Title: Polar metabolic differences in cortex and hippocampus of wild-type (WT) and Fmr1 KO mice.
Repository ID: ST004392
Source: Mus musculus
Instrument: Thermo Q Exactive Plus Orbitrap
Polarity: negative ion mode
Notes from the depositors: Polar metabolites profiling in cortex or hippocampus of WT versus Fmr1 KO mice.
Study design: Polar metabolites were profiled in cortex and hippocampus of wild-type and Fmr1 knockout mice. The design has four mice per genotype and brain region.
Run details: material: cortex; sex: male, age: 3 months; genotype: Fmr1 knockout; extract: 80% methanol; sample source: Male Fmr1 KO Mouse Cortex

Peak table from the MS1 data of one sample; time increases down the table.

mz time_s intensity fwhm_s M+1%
482.010 616 1.2e5 19 -
426.084 616 3.8e4 17 -
666.142 618 3.3e5 18 -
725.110 618 2.4e5 14 33
195.992 618 1.2e5 19 -
152.001 618 6.4e4 19 -
201.113 618 5.8e4 26 -
150.041 618 5.4e4 19 -
579.987 618 3.9e4 24 -
380.015 618 2.4e5 27 -
440.028 618 7.4e4 20 -
511.106 618 4.6e4 16 -
182.996 619 1.2e5 21 -
535.587 619 2.2e5 23 -
667.145 619 7.2e4 17 -
630.279 619 6.4e4 29 -
362.070 619 5.3e4 9 -
130.533 621 5.3e4 11 -
259.094 621 3.4e4 21 -
425.081 621 2.9e5 18 -
244.046 621 6.7e4 22 -
200.056 622 1.5e5 16 -
500.084 622 9.2e4 14 28
121.518 622 4.0e4 16 -
459.066 622 3.6e4 19 -
564.117 622 2.1e5 23 -
601.244 622 7.9e4 30 29
285.094 622 3.8e4 10 -
604.118 622 3.5e4 16 -
570.242 622 3.3e4 23 -
130.032 623 3.6e5 17 -
629.276 623 1.6e5 29 -
622.081 623 1.3e5 16 24
182.045 623 9.2e4 24 -
108.019 623 7.1e4 27 -
163.061 623 5.9e4 6 -
129.042 623 4.9e4 19 -
123.055 623 4.7e4 27 -
114.018 623 4.5e4 28 -
164.115 623 3.4e4 35 -
545.150 624 3.9e4 10 -
356.387 625 1.4e5 18 -
242.063 625 5.1e4 19 -
688.124 625 4.3e4 16 -
548.044 625 6.0e4 14 -
302.011 625 5.8e4 23 -
609.180 625 4.2e4 20 -
277.093 625 3.4e4 17 -
164.071 626 6.0e4 155 -
332.021 626 5.2e4 20 -
156.066 626 4.9e4 23 -
513.022 626 4.2e4 12 -
325.064 627 1.7e5 13 -
318.094 627 7.0e4 16 -
257.078 627 6.3e4 16 -
536.586 627 3.7e4 26 -
569.239 628 8.6e4 26 -
370.979 628 8.6e4 22 -
423.043 628 8.3e4 17 -
356.722 628 4.9e4 17 -
303.142 628 3.4e4 11 -
402.011 628 2.1e5 20 10
115.002 629 2.7e5 28 -
87.007 629 1.8e5 10 -
80.964 629 7.6e4 13 -
137.060 629 3.9e4 57 -
373.066 629 3.6e4 16 -
154.061 629 3.5e4 22 -
113.054 629 3.3e4 26 -
545.103 629 3.9e5 13 -
535.117 631 5.4e4 14 -
133.991 631 3.4e4 16 -
116.034 631 3.4e4 14 -
186.114 631 3.3e4 35 -
546.106 632 8.3e4 11 -
519.087 632 4.5e4 26 17
297.071 632 4.4e4 12 -
146.081 632 3.4e4 25 -
131.090 632 3.3e4 7 -
254.991 632 1.6e5 33 11
475.061 632 8.2e4 15 -
316.044 632 3.4e4 17 -
665.069 634 2.5e5 22 23
445.015 634 1.3e5 22 17
416.966 634 5.8e4 22 -
157.051 634 4.6e4 12 -
124.039 634 4.1e4 27 -
198.917 634 4.0e4 35 -
127.050 634 3.7e4 49 -
402.081 634 3.5e4 12 -
155.107 634 3.4e4 54 -
332.031 634 1.3e5 21 25
387.045 634 3.7e4 16 -
243.062 635 1.1e5 16 -
378.981 635 6.0e4 17 -
121.051 635 5.1e4 23 -
314.880 635 4.5e4 16 -
134.035 635 3.8e4 12 -
136.948 635 3.7e4 36 -
122.035 635 3.6e4 9 -
